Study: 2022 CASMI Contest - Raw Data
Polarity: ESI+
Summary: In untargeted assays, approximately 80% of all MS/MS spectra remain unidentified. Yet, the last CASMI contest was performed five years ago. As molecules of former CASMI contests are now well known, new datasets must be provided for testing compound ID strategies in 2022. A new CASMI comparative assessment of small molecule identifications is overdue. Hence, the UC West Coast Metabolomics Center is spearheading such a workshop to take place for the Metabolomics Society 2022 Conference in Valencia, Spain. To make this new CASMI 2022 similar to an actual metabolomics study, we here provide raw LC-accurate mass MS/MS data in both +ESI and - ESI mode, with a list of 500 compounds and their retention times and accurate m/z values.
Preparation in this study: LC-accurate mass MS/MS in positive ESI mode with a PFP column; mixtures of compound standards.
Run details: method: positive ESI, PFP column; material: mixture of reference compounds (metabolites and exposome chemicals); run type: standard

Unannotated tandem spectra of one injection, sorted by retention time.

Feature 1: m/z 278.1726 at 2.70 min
95.0855:134 120.0804:104 126.1487:15 162.8852:15 278.1727:999

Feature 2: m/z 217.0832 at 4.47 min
126.0398:63 142.9952:92 157.0115:569 161.0257:84 174.0459:79 217.0835:999

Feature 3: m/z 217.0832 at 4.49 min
50.9784:56 83.9387:71 143.9989:231 157.0107:729 173.0480:64 174.0458:82 203.9694:69 214.2262:60 217.0837:999
